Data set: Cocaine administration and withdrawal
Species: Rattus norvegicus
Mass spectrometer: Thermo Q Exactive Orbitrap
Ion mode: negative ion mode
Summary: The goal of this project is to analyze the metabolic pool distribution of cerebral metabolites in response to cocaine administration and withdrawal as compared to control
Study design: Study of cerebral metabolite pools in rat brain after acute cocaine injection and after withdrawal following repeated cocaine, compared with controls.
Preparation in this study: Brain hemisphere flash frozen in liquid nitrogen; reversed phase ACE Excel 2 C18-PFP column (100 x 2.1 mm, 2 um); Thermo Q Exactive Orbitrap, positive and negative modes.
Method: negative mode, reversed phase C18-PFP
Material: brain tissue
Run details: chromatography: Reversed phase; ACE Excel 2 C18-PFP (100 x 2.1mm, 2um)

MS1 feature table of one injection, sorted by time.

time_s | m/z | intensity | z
119 | 194.0 | 3.3e4 | 1
119 | 267.1 | 9.7e3 | -
119 | 283.2 | 9.1e3 | -
119 | 842.3 | 6.7e3 | -
120 | 477.3 | 1.2e4 | 1
120 | 702.3 | 7.2e3 | -
120 | 528.2 | 5.8e3 | -
120 | 592.3 | 9.2e3 | 1
120 | 651.4 | 8.0e3 | -
120 | 716.4 | 7.4e3 | -
120 | 319.1 | 7.2e3 | -
121 | 590.3 | 1.4e4 | 1
121 | 475.2 | 1.1e4 | -
121 | 637.3 | 7.4e3 | -
121 | 961.2 | 6.1e3 | -
121 | 178.1 | 1.0e4 | -
121 | 612.3 | 6.0e3 | -
122 | 175.1 | 2.5e4 | -
122 | 174.1 | 2.0e4 | -
122 | 416.2 | 2.0e4 | 1
122 | 311.1 | 1.8e4 | -
122 | 438.0 | 8.1e3 | -
122 | 179.1 | 7.0e3 | -
122 | 375.3 | 5.6e3 | -
123 | 754.2 | 2.4e4 | 1
123 | 493.9 | 1.5e4 | 1
123 | 776.4 | 1.5e4 | -
123 | 406.3 | 1.2e4 | 1
123 | 116.0 | 6.7e3 | -
123 | 692.1 | 6.0e3 | -
123 | 425.2 | 5.6e3 | -
123 | 337.1 | 3.2e4 | 1
123 | 540.2 | 2.3e4 | 1
123 | 411.2 | 2.0e4 | 1
123 | 930.1 | 1.2e4 | 1
123 | 616.2 | 9.8e3 | -
123 | 849.9 | 7.7e3 | 1
123 | 564.0 | 7.1e3 | 1
124 | 182.0 | 2.1e4 | -
124 | 261.1 | 3.3e4 | 1
124 | 502.1 | 2.6e4 | -
124 | 549.2 | 1.0e4 | 1
124 | 217.1 | 8.0e3 | -
124 | 129.1 | 7.2e3 | -
125 | 455.3 | 6.9e3 | -
125 | 486.4 | 5.6e3 | -
125 | 395.2 | 1.6e4 | 1
125 | 434.2 | 9.6e3 | -
125 | 488.1 | 7.0e3 | -
125 | 221.1 | 6.6e3 | -
125 | 310.2 | 6.2e3 | -
125 | 547.0 | 6.1e3 | -
125 | 220.2 | 5.9e3 | -
125 | 484.2 | 5.8e3 | -
125 | 348.1 | 7.1e3 | -
125 | 584.0 | 5.6e3 | -
126 | 144.0 | 3.8e4 | 1
126 | 652.9 | 2.7e4 | 1
126 | 537.2 | 1.5e4 | -
126 | 675.2 | 1.1e4 | 1
126 | 864.0 | 1.0e4 | -
126 | 399.1 | 8.5e3 | 1
126 | 689.5 | 8.0e3 | -
126 | 677.3 | 8.0e3 | 1
126 | 236.1 | 7.6e3 | 1
126 | 260.2 | 2.9e4 | -
126 | 690.1 | 1.2e4 | 1
126 | 212.1 | 1.1e4 | -
126 | 181.1 | 1.1e4 | -
127 | 288.2 | 1.0e4 | -
127 | 617.2 | 6.8e3 | -
127 | 618.1 | 5.8e3 | -
128 | 699.0 | 2.0e4 | 1
128 | 598.2 | 1.8e4 | -
128 | 874.3 | 1.5e4 | -
128 | 735.3 | 1.4e4 | 1
128 | 637.3 | 1.3e4 | -
128 | 737.3 | 1.1e4 | -
128 | 481.4 | 1.1e4 | -
128 | 378.2 | 8.6e3 | -
128 | 616.2 | 8.1e3 | -
128 | 766.2 | 7.9e3 | -
128 | 631.0 | 6.8e3 | -
128 | 748.4 | 6.4e3 | -
128 | 613.4 | 5.6e3 | -
128 | 743.8 | 3.8e4 | -
128 | 795.9 | 3.3e4 | 1
128 | 524.0 | 2.9e4 | 1
128 | 353.3 | 2.7e4 | -
128 | 720.1 | 2.4e4 | -
128 | 392.2 | 2.2e4 | 1
128 | 798.1 | 1.9e4 | 1
128 | 454.1 | 1.7e4 | -
128 | 387.2 | 1.6e4 | -
128 | 153.1 | 1.5e4 | -
128 | 342.3 | 1.4e4 | 1
128 | 945.0 | 1.3e4 | 1
128 | 772.5 | 1.2e4 | -
128 | 394.1 | 1.1e4 | -
128 | 613.0 | 8.9e3 | 1
128 | 455.1 | 8.2e3 | -
128 | 827.0 | 7.9e3 | -
128 | 691.6 | 6.7e3 | -
128 | 682.3 | 6.7e3 | -
128 | 734.4 | 6.4e3 | -
128 | 664.3 | 6.3e3 | -
128 | 571.2 | 5.8e3 | -
128 | 898.2 | 5.7e3 | -
128 | 810.9 | 5.6e3 | -
128 | 751.8 | 3.4e4 | -
128 | 315.2 | 1.8e4 | -
128 | 719.4 | 1.2e4 | -
128 | 772.8 | 1.2e4 | -
128 | 952.8 | 1.2e4 | -
128 | 795.0 | 9.7e3 | -
128 | 922.2 | 8.7e3 | -
128 | 672.1 | 7.5e3 | -
128 | 762.1 | 6.3e3 | -
128 | 765.4 | 5.8e3 | -
128 | 753.4 | 5.8e3 | -
129 | 649.5 | 3.0e4 | 1
129 | 396.2 | 2.8e4 | -
129 | 603.8 | 2.1e4 | 1
129 | 254.0 | 2.0e4 | -
129 | 954.0 | 1.4e4 | 1
129 | 596.2 | 1.3e4 | 1
129 | 860.2 | 1.2e4 | 1
129 | 658.2 | 1.1e4 | 1
129 | 463.2 | 1.1e4 | -
129 | 879.4 | 9.8e3 | 1
129 | 316.1 | 9.2e3 | -
129 | 283.3 | 8.9e3 | -
129 | 297.2 | 8.5e3 | -
129 | 692.2 | 8.4e3 | 1
129 | 373.3 | 7.9e3 | 1
129 | 201.2 | 7.2e3 | -
129 | 942.9 | 7.1e3 | -
129 | 603.2 | 6.5e3 | -
129 | 890.9 | 6.4e3 | -
129 | 872.3 | 5.9e3 | -
129 | 279.2 | 5.7e3 | -
129 | 643.3 | 2.9e4 | 1
129 | 415.3 | 2.9e4 | -
129 | 608.2 | 2.3e4 | 1
129 | 275.1 | 2.0e4 | -
129 | 854.2 | 1.7e4 | -
129 | 588.1 | 1.4e4 | 1
129 | 792.2 | 1.3e4 | 1
129 | 335.3 | 1.2e4 | -
129 | 791.1 | 1.0e4 | -
129 | 620.2 | 9.4e3 | -
129 | 398.2 | 8.7e3 | -
129 | 330.1 | 8.2e3 | 1
129 | 306.2 | 7.9e3 | -
129 | 878.3 | 7.6e3 | -
129 | 761.2 | 7.6e3 | -
129 | 824.5 | 7.5e3 | -
129 | 422.2 | 7.4e3 | -
129 | 401.2 | 7.2e3 | -
129 | 606.0 | 6.9e3 | -
129 | 591.3 | 6.6e3 | -
129 | 858.5 | 6.5e3 | -
129 | 662.9 | 6.4e3 | -
129 | 625.0 | 6.4e3 | -
129 | 278.1 | 6.3e3 | -
129 | 187.1 | 5.6e3 | -
130 | 638.3 | 3.7e4 | 1
130 | 434.2 | 3.4e4 | 1
130 | 253.1 | 2.8e4 | -
130 | 640.1 | 1.6e4 | -
130 | 473.3 | 1.5e4 | 1
130 | 560.9 | 1.4e4 | -
130 | 438.2 | 1.3e4 | -
130 | 615.5 | 1.2e4 | -
130 | 314.3 | 1.1e4 | -
130 | 642.0 | 1.1e4 | -
130 | 707.3 | 1.1e4 | -
130 | 303.4 | 9.4e3 | -
130 | 450.3 | 9.2e3 | -
130 | 868.2 | 8.3e3 | -
130 | 433.3 | 8.0e3 | -
130 | 529.2 | 7.0e3 | -
130 | 683.3 | 6.8e3 | -
130 | 730.8 | 6.7e3 | -
130 | 470.3 | 6.7e3 | -
130 | 622.1 | 6.7e3 | -
130 | 848.4 | 6.3e3 | 1
130 | 593.3 | 6.1e3 | 1
130 | 953.4 | 5.7e3 | -
130 | 248.3 | 5.7e3 | -
130 | 500.3 | 2.8e4 | 1
130 | 844.2 | 2.8e4 | 1
130 | 731.4 | 2.7e4 | -
130 | 355.1 | 1.8e4 | -
130 | 249.0 | 1.7e4 | -
130 | 655.2 | 1.6e4 | -
130 | 339.2 | 1.3e4 | -
130 | 559.4 | 1.2e4 | -
130 | 856.0 | 1.1e4 | -
130 | 349.2 | 1.1e4 | -
130 | 846.3 | 1.0e4 | -
130 | 611.0 | 1.0e4 | -
130 | 884.2 | 9.7e3 | -
130 | 598.7 | 9.1e3 | -
130 | 582.9 | 8.7e3 | -
130 | 887.2 | 8.2e3 | 1
130 | 611.6 | 7.8e3 | -
130 | 475.2 | 6.8e3 | -
130 | 520.2 | 6.7e3 | -
130 | 485.3 | 6.5e3 | -
130 | 769.8 | 6.5e3 | -
130 | 116.1 | 6.4e3 | -
130 | 299.2 | 6.0e3 | -
130 | 340.1 | 3.6e4 | 1
130 | 827.5 | 2.7e4 | 1
130 | 859.3 | 2.2e4 | -
130 | 178.2 | 2.1e4 | 1
130 | 551.2 | 2.0e4 | 1
130 | 630.8 | 1.8e4 | -
130 | 445.1 | 1.5e4 | 1
130 | 302.2 | 1.2e4 | -
130 | 610.5 | 1.1e4 | -
130 | 383.4 | 1.0e4 | -
130 | 384.1 | 1.0e4 | 1
130 | 324.3 | 1.0e4 | -
130 | 374.2 | 8.6e3 | -
130 | 673.2 | 8.1e3 | -
130 | 788.5 | 7.8e3 | -
130 | 376.2 | 7.7e3 | -
130 | 938.0 | 6.8e3 | 1
130 | 371.2 | 6.7e3 | -
130 | 651.4 | 6.7e3 | -
130 | 974.2 | 6.2e3 | -
130 | 527.2 | 6.2e3 | -
130 | 797.7 | 6.2e3 | -
130 | 769.3 | 6.0e3 | -
130 | 826.3 | 6.0e3 | -
131 | 518.2 | 3.1e4 | -
131 | 562.2 | 2.7e4 | 1
131 | 724.2 | 2.6e4 | 1
131 | 301.2 | 1.5e4 | -
131 | 428.1 | 1.5e4 | -
131 | 710.2 | 1.1e4 | 1
131 | 651.1 | 9.5e3 | 1
131 | 502.3 | 8.7e3 | -
131 | 336.2 | 8.3e3 | -
131 | 862.3 | 8.1e3 | -
131 | 706.9 | 8.1e3 | -
131 | 733.2 | 7.9e3 | -
131 | 582.0 | 7.2e3 | -
131 | 778.0 | 7.0e3 | 1
131 | 674.3 | 6.8e3 | 1
131 | 764.1 | 6.4e3 | -
131 | 626.3 | 6.0e3 | -
131 | 162.1 | 5.8e3 | -
131 | 309.1 | 5.6e3 | -
131 | 865.2 | 5.6e3 | 1
131 | 241.2 | 3.9e4 | 1
131 | 505.1 | 1.8e4 | 1
131 | 464.0 | 1.2e4 | -
131 | 281.2 | 8.5e3 | -
131 | 894.3 | 7.3e3 | -
131 | 741.1 | 7.0e3 | -
131 | 877.3 | 6.5e3 | -
131 | 600.0 | 6.3e3 | -
131 | 444.3 | 5.9e3 | -
131 | 581.0 | 5.6e3 | -
132 | 260.1 | 2.9e4 | 1
132 | 265.2 | 1.8e4 | -
132 | 926.4 | 1.4e4 | 1
132 | 486.2 | 7.1e3 | -
132 | 580.1 | 6.7e3 | -
132 | 780.2 | 6.3e3 | -
132 | 420.2 | 1.8e4 | 1
133 | 712.8 | 3.4e4 | 1
133 | 297.1 | 2.5e4 | 1
133 | 653.9 | 2.5e4 | 1
133 | 378.2 | 9.6e3 | -
133 | 454.1 | 5.9e3 | -
134 | 227.2 | 7.6e3 | -
134 | 458.1 | 2.7e4 | 1
134 | 416.2 | 2.6e4 | 1
134 | 461.2 | 1.6e4 | 1
134 | 719.2 | 1.5e4 | 1
134 | 368.2 | 7.3e3 | -
134 | 772.8 | 6.4e3 | 1
135 | 607.3 | 1.1e4 | -
135 | 460.2 | 9.6e3 | -
135 | 717.0 | 9.3e3 | -
135 | 606.1 | 8.4e3 | -
135 | 894.9 | 6.7e3 | -
135 | 469.0 | 5.7e3 | -
135 | 358.1 | 2.9e4 | -
135 | 367.3 | 9.8e3 | -
135 | 380.1 | 7.5e3 | -
135 | 772.2 | 5.8e3 | -
136 | 455.2 | 1.8e4 | 1
136 | 498.4 | 1.3e4 | -
136 | 521.2 | 1.0e4 | -
136 | 271.1 | 7.2e3 | -
136 | 924.4 | 5.7e3 | -
136 | 282.2 | 2.3e4 | -
136 | 411.2 | 1.0e4 | -
136 | 192.1 | 9.9e3 | -
136 | 352.2 | 7.1e3 | 1
136 | 787.4 | 6.0e3 | -
136 | 641.1 | 5.9e3 | -
136 | 285.1 | 5.8e3 | -
137 | 721.3 | 7.2e3 | -
137 | 900.1 | 6.3e3 | -
137 | 784.2 | 3.1e4 | 1
137 | 450.3 | 1.3e4 | 1
137 | 311.1 | 8.6e3 | -
137 | 806.3 | 6.5e3 | 1
137 | 445.1 | 6.2e3 | 1
137 | 389.0 | 3.7e4 | 1
137 | 397.3 | 1.2e4 | -
137 | 384.3 | 1.1e4 | 1
137 | 398.2 | 8.6e3 | -
137 | 165.0 | 8.2e3 | -
137 | 516.2 | 8.1e3 | 1
137 | 188.1 | 6.0e3 | -
137 | 269.2 | 6.0e3 | -
137 | 277.9 | 5.9e3 | -
138 | 639.3 | 7.1e3 | -
138 | 932.2 | 5.8e3 | -
138 | 407.2 | 5.6e3 | -
139 | 299.0 | 1.2e4 | -
139 | 831.2 | 1.0e4 | 1
139 | 328.2 | 8.2e3 | -
139 | 506.2 | 7.3e3 | 1
139 | 830.8 | 7.2e3 | -
139 | 149.0 | 6.7e3 | -
139 | 716.9 | 7.5e3 | -
139 | 253.1 | 6.7e3 | -
139 | 287.0 | 6.2e3 | -
140 | 258.2 | 2.2e4 | 1
140 | 233.2 | 1.5e4 | -
140 | 608.3 | 9.0e3 | -
140 | 616.9 | 8.2e3 | -
140 | 265.2 | 7.6e3 | 1
140 | 891.3 | 5.9e3 | -
140 | 401.2 | 5.7e3 | -
140 | 388.1 | 1.2e4 | -
140 | 418.2 | 6.7e3 | -
141 | 477.2 | 3.4e4 | 1
141 | 373.1 | 3.1e4 | 1
142 | 422.2 | 6.5e3 | -
142 | 395.2 | 6.3e3 | -
142 | 666.2 | 6.0e3 | -
142 | 248.0 | 3.1e4 | 1
142 | 204.0 | 9.3e3 | -
142 | 310.2 | 7.5e3 | -
142 | 330.2 | 7.3e3 | -
142 | 972.0 | 6.6e3 | 1
143 | 326.1 | 1.8e4 | -
143 | 272.1 | 1.5e4 | -
143 | 394.2 | 8.1e3 | -
143 | 383.2 | 9.7e3 | -
144 | 444.2 | 3.4e4 | 1
144 | 354.2 | 3.1e4 | 1
144 | 648.2 | 1.1e4 | 1
144 | 267.2 | 9.7e3 | 1
144 | 325.2 | 7.1e3 | -
144 | 466.2 | 7.1e3 | 1
144 | 458.1 | 1.5e4 | 1
145 | 852.1 | 2.4e4 | 1
145 | 368.1 | 1.3e4 | 1
145 | 370.2 | 1.0e4 | -
145 | 669.0 | 9.7e3 | -
145 | 463.3 | 5.6e3 | -
145 | 260.1 | 3.2e4 | -
145 | 322.1 | 1.8e4 | 1
145 | 373.2 | 1.3e4 | -
145 | 471.1 | 6.4e3 | -
146 | 224.1 | 1.9e4 | -
146 | 288.2 | 1.2e4 | 1
146 | 192.1 | 7.1e3 | -
146 | 165.0 | 6.8e3 | -
146 | 314.2 | 5.7e3 | -
146 | 327.1 | 5.5e3 | -
146 | 261.2 | 2.0e4 | 1
146 | 919.5 | 8.1e3 | 1
146 | 580.2 | 7.2e3 | 1
147 | 506.2 | 1.3e4 | 1
147 | 253.1 | 6.3e3 | -
147 | 275.1 | 1.9e4 | -
147 | 691.2 | 1.4e4 | -
148 | 227.1 | 1.6e4 | -
148 | 457.1 | 9.2e3 | -
148 | 468.1 | 8.5e3 | -
148 | 446.1 | 3.2e4 | 1
148 | 273.1 | 1.9e4 | -
148 | 576.2 | 1.5e4 | 1
148 | 417.3 | 1.1e4 | -
149 | 302.2 | 8.5e3 | -
150 | 690.1 | 2.6e4 | -
150 | 625.4 | 9.8e3 | -
150 | 363.1 | 1.6e4 | 1
150 | 402.1 | 1.3e4 | 1
